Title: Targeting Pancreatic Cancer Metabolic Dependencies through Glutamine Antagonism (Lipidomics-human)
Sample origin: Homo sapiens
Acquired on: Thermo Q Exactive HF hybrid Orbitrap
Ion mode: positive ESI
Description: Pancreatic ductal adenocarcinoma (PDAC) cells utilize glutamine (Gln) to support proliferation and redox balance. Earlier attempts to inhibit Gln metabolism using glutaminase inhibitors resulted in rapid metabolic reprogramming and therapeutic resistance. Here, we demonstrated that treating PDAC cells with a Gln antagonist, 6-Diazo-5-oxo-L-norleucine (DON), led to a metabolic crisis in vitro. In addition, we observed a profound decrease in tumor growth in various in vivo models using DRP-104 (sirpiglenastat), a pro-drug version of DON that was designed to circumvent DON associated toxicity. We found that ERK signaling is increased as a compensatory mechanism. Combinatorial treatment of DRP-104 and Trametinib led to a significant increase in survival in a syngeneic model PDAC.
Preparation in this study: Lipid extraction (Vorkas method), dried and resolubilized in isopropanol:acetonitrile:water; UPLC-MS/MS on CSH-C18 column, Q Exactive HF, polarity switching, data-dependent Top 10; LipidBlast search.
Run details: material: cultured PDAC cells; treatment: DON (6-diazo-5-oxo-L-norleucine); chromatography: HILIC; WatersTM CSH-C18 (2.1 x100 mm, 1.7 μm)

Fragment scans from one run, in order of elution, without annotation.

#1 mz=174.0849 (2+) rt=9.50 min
70.056 <45>;
77.706 <56>;
77.720 <69>;
77.729 <132>;
77.734 <43>;
77.737 <42>;
77.750 <80>;
77.756 <95>;
77.762 <77>;
77.774 <46>;
98.078 <123>;
101.070 <439>;
111.065 <107>;
121.429 <71>;
121.446 <149>;
121.456 <46>;
121.464 <52>;
121.475 <97>;
121.487 <63>;
121.498 <108>;
121.511 <51>;
121.519 <50>;
127.076 <371>;
130.068 <999>;
156.074 <216>;
174.085 <63>

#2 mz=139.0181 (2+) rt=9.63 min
54.001 <224>;
55.791 <117>;
56.076 <127>;
77.710 <164>;
77.719 <265>;
77.727 <149>;
77.732 <782>;
77.744 <152>;
77.755 <736>;
77.766 <629>;
77.776 <179>;
93.476 <146>;
101.987 <127>;
121.410 <170>;
121.425 <323>;
121.451 <975>;
121.466 <255>;
121.477 <522>;
121.496 <999>;
121.517 <461>;
121.539 <192>;
121.560 <150>

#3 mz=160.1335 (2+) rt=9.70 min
55.055 <175>;
60.082 <186>;
77.180 <33>;
77.696 <40>;
77.709 <46>;
77.716 <55>;
77.720 <77>;
77.726 <54>;
77.732 <122>;
77.753 <175>;
77.761 <67>;
77.767 <72>;
77.776 <33>;
77.785 <42>;
83.050 <44>;
96.743 <31>;
101.060 <254>;
121.403 <62>;
121.425 <105>;
121.448 <218>;
121.470 <133>;
121.479 <36>;
121.488 <117>;
121.499 <102>;
121.516 <126>;
121.544 <31>;
138.209 <32>;
160.133 <999>

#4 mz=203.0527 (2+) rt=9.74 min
58.066 <61>;
70.066 <92>;
77.718 <65>;
77.731 <76>;
77.748 <41>;
77.754 <69>;
77.764 <72>;
84.081 <400>;
112.113 <683>;
121.427 <58>;
121.441 <41>;
121.452 <75>;
121.466 <63>;
121.486 <60>;
121.497 <61>;
121.516 <51>;
129.139 <999>;
203.053 <579>

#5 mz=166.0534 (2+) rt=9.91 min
56.050 <296>;
70.511 <43>;
74.024 <999>;
75.027 <231>;
77.705 <76>;
77.713 <81>;
77.718 <143>;
77.724 <100>;
77.730 <151>;
77.737 <92>;
77.742 <72>;
77.752 <227>;
77.761 <158>;
97.623 <47>;
102.056 <178>;
116.501 <44>;
120.081 <57>;
121.419 <93>;
121.442 <234>;
121.467 <212>;
121.476 <70>;
121.484 <186>;
121.495 <104>;
121.514 <143>;
121.534 <46>;
124.087 <79>;
149.027 <174>;
166.053 <150>

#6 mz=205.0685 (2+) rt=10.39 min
56.811 <34>;
57.624 <40>;
65.520 <36>;
77.708 <46>;
77.718 <111>;
77.727 <125>;
77.732 <61>;
77.741 <35>;
77.748 <90>;
77.754 <124>;
77.760 <71>;
77.765 <65>;
77.772 <47>;
97.245 <36>;
121.407 <39>;
121.425 <108>;
121.442 <152>;
121.453 <65>;
121.472 <140>;
121.484 <102>;
121.495 <162>;
121.508 <80>;
121.517 <69>;
123.939 <34>;
148.148 <37>;
205.068 <999>;
207.178 <37>;
213.485 <116>

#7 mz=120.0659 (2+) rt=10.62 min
51.466 <91>;
56.050 <706>;
74.061 <999>;
76.001 <72>;
77.708 <144>;
77.718 <256>;
77.727 <245>;
77.733 <143>;
77.736 <76>;
77.745 <92>;
77.750 <242>;
77.756 <149>;
77.759 <104>;
77.763 <283>;
77.771 <119>;
77.776 <99>;
77.784 <88>;
87.406 <80>;
93.409 <77>;
93.477 <100>;
102.055 <226>;
102.092 <151>;
121.918 <81>

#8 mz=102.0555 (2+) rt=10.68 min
56.050 <999>;
77.719 <58>;
77.729 <69>;
77.752 <78>;
77.764 <70>;
84.045 <68>;
102.055 <93>

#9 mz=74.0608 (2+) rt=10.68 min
56.050 <999>;
57.034 <413>;
57.046 <89>;
74.061 <827>;
77.720 <51>;
77.734 <54>;
77.754 <96>;
77.765 <73>

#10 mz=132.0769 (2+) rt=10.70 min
75.497 <57>;
77.707 <99>;
77.718 <175>;
77.730 <363>;
77.740 <100>;
77.747 <100>;
77.749 <136>;
77.754 <247>;
77.763 <175>;
77.767 <92>;
77.786 <71>;
82.507 <74>;
86.061 <153>;
89.364 <66>;
90.056 <999>;
92.475 <60>;
93.469 <82>;
111.533 <63>;
121.380 <61>;
121.404 <96>;
121.426 <203>;
121.448 <408>;
121.456 <83>;
121.469 <300>;
121.486 <132>;
121.497 <280>;
121.513 <169>;
132.077 <523>

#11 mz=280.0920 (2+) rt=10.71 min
77.728 <55>;
77.750 <45>;
86.097 <122>;
104.107 <557>;
121.452 <68>;
121.496 <65>;
121.514 <41>;
212.649 <45>;
221.018 <999>;
280.092 <701>

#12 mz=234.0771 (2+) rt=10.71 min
77.706 <56>;
77.719 <94>;
77.727 <124>;
77.732 <69>;
77.740 <62>;
77.750 <164>;
77.761 <72>;
77.766 <62>;
93.473 <44>;
112.073 <204>;
121.425 <80>;
121.450 <189>;
121.465 <63>;
121.475 <62>;
121.485 <77>;
121.496 <141>;
121.516 <89>;
144.993 <999>;
163.543 <40>;
210.818 <163>;
234.077 <986>

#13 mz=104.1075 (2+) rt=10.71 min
54.000 <32>;
58.066 <45>;
60.082 <338>;
77.706 <46>;
77.715 <52>;
77.721 <57>;
77.730 <139>;
77.738 <27>;
77.747 <34>;
77.751 <81>;
77.762 <85>;
77.767 <48>;
77.774 <31>;
93.468 <23>;
97.911 <24>;
104.107 <999>;
121.407 <29>;
121.425 <81>;
121.443 <84>;
121.454 <92>;
121.470 <120>;
121.493 <160>;
121.517 <65>

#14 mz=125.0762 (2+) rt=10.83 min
53.045 <78>;
54.590 <86>;
60.057 <541>;
77.104 <79>;
77.708 <115>;
77.720 <276>;
77.731 <393>;
77.751 <493>;
77.756 <143>;
77.765 <296>;
77.774 <104>;
78.068 <999>;
84.045 <108>;
89.190 <111>;
93.472 <98>;
98.985 <167>;
107.066 <234>;
121.382 <95>;
121.404 <157>;
121.427 <354>;
121.448 <591>;
121.471 <369>;
121.488 <374>;
121.498 <244>;
121.515 <312>

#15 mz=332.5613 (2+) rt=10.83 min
77.719 <46>;
77.731 <65>;
77.754 <70>;
77.764 <50>;
80.050 <60>;
97.029 <106>;
121.424 <45>;
121.449 <93>;
121.473 <55>;
121.494 <83>;
123.056 <999>;
136.062 <733>;
212.050 <53>;
232.083 <52>;
348.069 <43>;
428.036 <191>

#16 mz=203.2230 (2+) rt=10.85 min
58.066 <70>;
77.729 <71>;
77.751 <70>;
77.762 <55>;
84.081 <318>;
112.112 <679>;
121.448 <84>;
121.472 <50>;
121.491 <90>;
121.511 <40>;
129.139 <999>;
203.223 <180>

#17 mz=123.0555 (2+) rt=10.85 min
53.980 <31>;
55.231 <28>;
75.143 <25>;
77.703 <29>;
77.708 <48>;
77.716 <62>;
77.721 <41>;
77.729 <145>;
77.753 <126>;
77.758 <39>;
77.764 <97>;
77.774 <25>;
77.786 <31>;
78.035 <34>;
80.050 <414>;
84.153 <25>;
89.911 <30>;
96.045 <103>;
98.934 <28>;
121.404 <41>;
121.420 <49>;
121.430 <81>;
121.445 <146>;
121.455 <50>;
121.471 <106>;
121.492 <182>;
121.512 <86>;
123.056 <999>

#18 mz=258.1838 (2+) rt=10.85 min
60.082 <68>;
71.074 <50>;
86.097 <161>;
98.985 <91>;
104.107 <999>;
125.000 <155>;
184.073 <88>

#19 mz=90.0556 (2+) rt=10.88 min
50.421 <190>;
72.082 <620>;
77.481 <188>;
77.705 <293>;
77.710 <325>;
77.717 <780>;
77.723 <467>;
77.730 <999>;
77.735 <294>;
77.747 <547>;
77.754 <774>;
77.758 <529>;
77.764 <800>;
77.768 <339>;
77.775 <224>;
82.618 <200>;
90.056 <548>

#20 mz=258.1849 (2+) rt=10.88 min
60.082 <59>;
71.074 <42>;
86.097 <136>;
98.985 <77>;
104.108 <999>;
125.000 <153>;
184.073 <82>

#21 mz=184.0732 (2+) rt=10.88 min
53.979 <29>;
60.081 <66>;
71.074 <50>;
77.705 <39>;
77.716 <90>;
77.720 <26>;
77.726 <113>;
77.732 <53>;
77.751 <140>;
77.755 <60>;
77.764 <95>;
77.786 <33>;
86.097 <304>;
98.985 <137>;
121.398 <29>;
121.419 <55>;
121.429 <58>;
121.439 <56>;
121.450 <133>;
121.459 <45>;
121.471 <70>;
121.486 <122>;
121.497 <59>;
121.513 <83>;
125.000 <282>;
137.863 <29>;
137.875 <26>;
184.073 <999>

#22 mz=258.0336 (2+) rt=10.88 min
60.082 <53>;
71.074 <47>;
86.097 <142>;
98.985 <86>;
104.108 <999>;
125.000 <158>;
184.073 <87>

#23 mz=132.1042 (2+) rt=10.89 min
77.717 <56>;
77.728 <93>;
77.748 <62>;
77.754 <64>;
77.763 <85>;
87.056 <55>;
90.056 <999>;
114.067 <46>;
121.430 <54>;
121.440 <64>;
121.452 <80>;
121.491 <134>;
121.509 <46>

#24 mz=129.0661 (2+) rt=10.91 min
56.050 <67>;
77.696 <45>;
77.707 <47>;
77.719 <97>;
77.730 <154>;
77.736 <62>;
77.742 <59>;
77.747 <49>;
77.750 <70>;
77.756 <87>;
77.764 <111>;
83.061 <999>;
84.081 <60>;
112.113 <57>;
121.383 <41>;
121.429 <73>;
121.451 <143>;
121.463 <49>;
121.474 <112>;
121.490 <160>;
121.501 <57>;
121.517 <80>;
129.066 <168>

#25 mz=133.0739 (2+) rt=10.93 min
77.708 <69>;
77.717 <57>;
77.730 <168>;
77.750 <65>;
77.755 <131>;
77.766 <107>;
88.059 <56>;
90.056 <477>;
91.059 <999>;
93.472 <40>;
121.430 <75>;
121.446 <175>;
121.473 <133>;
121.486 <49>;
121.493 <223>;
121.516 <127>

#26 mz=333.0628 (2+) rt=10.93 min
77.706 <107>;
77.720 <126>;
77.730 <343>;
77.738 <93>;
77.752 <328>;
77.764 <251>;
97.029 <141>;
114.696 <73>;
121.405 <102>;
121.425 <191>;
121.443 <173>;
121.454 <217>;
121.461 <71>;
121.472 <270>;
121.486 <82>;
121.497 <324>;
121.511 <140>;
121.535 <103>;
123.056 <999>;
124.059 <380>;
136.062 <730>;
137.066 <178>;
210.839 <254>;
297.338 <69>;
428.038 <80>;
429.037 <108>;
485.892 <229>;
486.077 <88>

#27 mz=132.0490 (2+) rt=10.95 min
77.717 <47>;
77.731 <81>;
77.750 <66>;
87.056 <50>;
90.056 <999>;
121.425 <44>;
121.451 <82>;
121.468 <49>;
121.489 <92>

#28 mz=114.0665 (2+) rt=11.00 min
50.748 <111>;
52.395 <117>;
68.653 <114>;
69.071 <160>;
70.514 <113>;
77.704 <152>;
77.715 <372>;
77.726 <502>;
77.738 <189>;
77.742 <117>;
77.751 <644>;
77.756 <157>;
77.760 <169>;
77.765 <247>;
77.774 <144>;
79.055 <241>;
95.125 <122>;
114.067 <999>;
121.398 <144>;
121.407 <119>;
121.420 <298>;
121.441 <483>;
121.451 <223>;
121.463 <219>;
121.473 <266>;
121.490 <854>;
121.500 <248>;
121.516 <248>

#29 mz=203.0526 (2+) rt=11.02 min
58.066 <62>;
77.729 <71>;
77.751 <74>;
77.763 <50>;
84.082 <353>;
112.112 <620>;
121.426 <46>;
121.445 <72>;
121.486 <57>;
129.139 <999>;
203.053 <241>

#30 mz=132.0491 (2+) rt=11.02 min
77.719 <43>;
77.731 <72>;
77.752 <70>;
90.056 <999>;
121.431 <46>;
121.455 <53>;
121.468 <45>;
121.479 <50>;
121.497 <75>

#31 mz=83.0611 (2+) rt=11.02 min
50.798 <25>;
56.050 <462>;
58.516 <25>;
64.676 <25>;
66.035 <32>;
77.707 <35>;
77.718 <73>;
77.725 <39>;
77.729 <112>;
77.735 <74>;
77.741 <43>;
77.746 <84>;
77.755 <121>;
77.763 <103>;
77.768 <61>;
77.777 <29>;
83.061 <999>;
86.955 <34>;
93.472 <33>

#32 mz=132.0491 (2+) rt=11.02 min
87.056 <55>;
90.056 <999>

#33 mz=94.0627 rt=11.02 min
53.993 <172>;
77.708 <186>;
77.717 <520>;
77.726 <336>;
77.731 <455>;
77.740 <264>;
77.747 <232>;
77.752 <790>;
77.758 <161>;
77.763 <554>;
77.770 <180>;
77.775 <207>;
88.834 <132>;
94.066 <999>

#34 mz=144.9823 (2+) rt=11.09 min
50.388 <129>;
53.049 <135>;
53.405 <121>;
61.577 <134>;
62.930 <354>;
75.069 <168>;
77.700 <176>;
77.709 <335>;
77.722 <407>;
77.729 <687>;
77.742 <206>;
77.753 <879>;
77.762 <476>;
77.784 <145>;
84.578 <147>;
93.474 <146>;
116.254 <154>;
121.407 <208>;
121.432 <322>;
121.446 <848>;
121.471 <755>;
121.493 <999>;
121.512 <409>;
121.966 <430>;
141.018 <153>

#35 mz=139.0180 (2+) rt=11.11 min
53.170 <144>;
77.694 <187>;
77.708 <152>;
77.717 <463>;
77.721 <127>;
77.731 <752>;
77.738 <219>;
77.750 <611>;
77.755 <293>;
77.761 <251>;
101.516 <144>;
117.081 <130>;
121.402 <170>;
121.429 <396>;
121.444 <782>;
121.455 <233>;
121.472 <647>;
121.493 <999>;
121.514 <431>

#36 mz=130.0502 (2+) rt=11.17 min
56.050 <76>;
77.706 <54>;
77.710 <49>;
77.718 <128>;
77.724 <47>;
77.726 <55>;
77.731 <158>;
77.749 <106>;
77.755 <69>;
77.759 <134>;
77.766 <102>;
77.770 <42>;
83.061 <54>;
84.045 <999>;
84.064 <196>;
85.029 <41>;
121.404 <55>;
121.430 <114>;
121.444 <119>;
121.455 <71>;
121.471 <156>;
121.491 <215>;
121.509 <77>;
130.050 <189>

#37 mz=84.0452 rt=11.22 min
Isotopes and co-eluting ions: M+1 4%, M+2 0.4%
56.050 <568>;
69.063 <42>;
75.106 <41>;
84.045 <999>

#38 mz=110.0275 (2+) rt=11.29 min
56.469 <134>;
59.656 <114>;
65.732 <125>;
77.705 <180>;
77.716 <216>;
77.721 <406>;
77.727 <238>;
77.732 <438>;
77.752 <764>;
77.760 <300>;
77.766 <365>;
77.774 <281>;
77.783 <208>;
92.017 <649>;
93.474 <151>;
100.451 <130>;
110.028 <389>;
118.836 <159>;
121.430 <291>;
121.441 <313>;
121.452 <725>;
121.474 <322>;
121.490 <999>;
121.517 <321>;
121.553 <135>

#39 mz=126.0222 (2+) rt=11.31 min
50.287 <25>;
58.941 <26>;
77.718 <87>;
77.723 <40>;
77.730 <139>;
77.735 <30>;
77.742 <34>;
77.753 <127>;
77.762 <71>;
77.772 <28>;
84.927 <25>;
108.012 <573>;
121.425 <64>;
121.434 <36>;
121.449 <166>;
121.457 <35>;
121.474 <90>;
121.493 <153>;
121.511 <71>;
121.541 <26>;
121.562 <24>;
126.022 <999>

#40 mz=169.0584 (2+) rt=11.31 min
53.993 <175>;
55.921 <140>;
57.534 <150>;
64.735 <165>;
73.872 <155>;
77.704 <237>;
77.708 <234>;
77.716 <559>;
77.728 <906>;
77.740 <198>;
77.751 <891>;
77.760 <487>;
77.765 <351>;
77.775 <222>;
121.403 <296>;
121.418 <196>;
121.428 <460>;
121.441 <490>;
121.452 <610>;
121.465 <561>;
121.484 <572>;
121.496 <766>;
121.504 <225>;
121.514 <629>;
151.048 <999>;
152.032 <476>;
153.457 <163>

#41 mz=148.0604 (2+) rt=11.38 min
56.050 <89>;
77.706 <55>;
77.720 <115>;
77.729 <174>;
77.734 <70>;
77.750 <128>;
77.756 <75>;
77.762 <97>;
77.767 <74>;
84.045 <999>;
85.049 <195>;
102.056 <225>;
121.427 <120>;
121.444 <137>;
121.455 <101>;
121.473 <138>;
121.482 <52>;
121.485 <58>;
121.496 <189>;
121.505 <47>;
121.519 <81>;
130.050 <134>;
131.053 <159>

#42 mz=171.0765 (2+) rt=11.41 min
53.975 <101>;
53.993 <125>;
77.707 <187>;
77.715 <158>;
77.720 <344>;
77.727 <203>;
77.732 <354>;
77.740 <101>;
77.750 <349>;
77.755 <182>;
77.760 <167>;
77.766 <318>;
77.776 <156>;
77.786 <110>;
84.045 <925>;
108.082 <200>;
118.008 <112>;
121.425 <344>;
121.440 <176>;
121.448 <662>;
121.474 <209>;
121.485 <140>;
121.495 <620>;
121.514 <320>;
125.107 <289>;
130.050 <999>;
135.833 <116>;
153.503 <115>

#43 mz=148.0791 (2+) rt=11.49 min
56.050 <92>;
77.706 <50>;
77.718 <134>;
77.730 <184>;
77.743 <40>;
77.753 <197>;
77.759 <54>;
77.763 <107>;
77.768 <46>;
84.045 <999>;
102.055 <219>;
121.404 <43>;
121.420 <45>;
121.428 <69>;
121.443 <84>;
121.454 <133>;
121.467 <127>;
121.478 <84>;
121.498 <163>;
121.516 <101>;
130.050 <174>

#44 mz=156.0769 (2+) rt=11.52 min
77.720 <74>;
77.728 <89>;
77.734 <48>;
77.743 <46>;
77.749 <49>;
77.755 <124>;
77.766 <84>;
82.053 <55>;
83.061 <176>;
93.045 <88>;
95.061 <69>;
110.072 <999>;
121.426 <68>;
121.443 <53>;
121.454 <99>;
121.471 <139>;
121.485 <58>;
121.494 <158>;
121.517 <73>;
156.077 <229>

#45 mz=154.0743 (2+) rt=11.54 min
60.057 <92>;
77.717 <81>;
77.731 <80>;
77.750 <89>;
77.761 <60>;
89.056 <999>;
107.066 <294>;
121.432 <45>;
121.448 <136>;
121.474 <63>;
121.484 <68>;
121.495 <92>;
121.516 <65>;
136.064 <316>;
154.075 <57>

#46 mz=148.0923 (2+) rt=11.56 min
56.050 <58>;
77.695 <48>;
77.718 <102>;
77.732 <76>;
77.737 <45>;
77.742 <50>;
77.746 <62>;
77.753 <151>;
77.758 <76>;
77.764 <102>;
77.769 <49>;
84.045 <999>;
102.055 <244>;
121.428 <99>;
121.445 <126>;
121.456 <55>;
121.473 <131>;
121.482 <109>;
121.496 <140>;
121.506 <79>;
121.518 <69>;
130.050 <143>

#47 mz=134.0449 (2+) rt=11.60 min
53.972 <133>;
67.739 <121>;
74.024 <999>;
77.703 <126>;
77.714 <236>;
77.719 <218>;
77.724 <163>;
77.730 <526>;
77.741 <151>;
77.748 <449>;
77.754 <239>;
77.762 <529>;
77.775 <147>;
84.535 <103>;
87.380 <106>;
88.040 <495>;
93.471 <165>;
102.143 <116>;
121.401 <185>;
121.422 <400>;
121.442 <628>;
121.463 <341>;
121.474 <217>;
121.490 <802>;
121.515 <273>;
121.559 <114>

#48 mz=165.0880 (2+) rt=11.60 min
77.706 <88>;
77.717 <111>;
77.728 <150>;
77.733 <80>;
77.739 <73>;
77.744 <103>;
77.752 <115>;
77.757 <94>;
77.761 <63>;
77.765 <74>;
88.061 <52>;
89.068 <190>;
100.056 <98>;
102.072 <88>;
118.080 <999>;
121.426 <82>;
121.447 <188>;
121.459 <50>;
121.469 <123>;
121.479 <131>;
121.485 <52>;
121.495 <110>;
121.505 <42>;
121.512 <59>;
165.088 <281>

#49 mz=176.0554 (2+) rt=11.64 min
70.030 <114>;
74.025 <294>;
77.705 <70>;
77.714 <47>;
77.718 <89>;
77.726 <140>;
77.732 <65>;
77.740 <66>;
77.751 <204>;
77.762 <114>;
88.040 <699>;
116.035 <274>;
121.427 <75>;
121.442 <148>;
121.453 <69>;
121.469 <176>;
121.491 <240>;
121.511 <106>;
130.050 <100>;
134.045 <999>;
158.045 <96>

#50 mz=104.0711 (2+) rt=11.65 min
53.968 <80>;
60.082 <425>;
62.930 <101>;
69.034 <488>;
77.707 <108>;
77.715 <197>;
77.720 <117>;
77.729 <499>;
77.741 <115>;
77.751 <407>;
77.762 <279>;
77.766 <95>;
77.773 <86>;
77.987 <81>;
86.061 <288>;
87.045 <999>;
92.260 <77>;
121.403 <141>;
121.420 <138>;
121.428 <180>;
121.443 <429>;
121.454 <169>;
121.461 <83>;
121.469 <365>;
121.489 <527>;
121.510 <151>

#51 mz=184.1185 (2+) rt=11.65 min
60.082 <195>;
71.074 <232>;
77.717 <53>;
77.727 <52>;
77.756 <50>;
86.097 <999>;
98.985 <502>;
104.108 <56>;
121.445 <83>;
121.479 <49>;
121.488 <65>;
121.512 <46>;
125.000 <754>
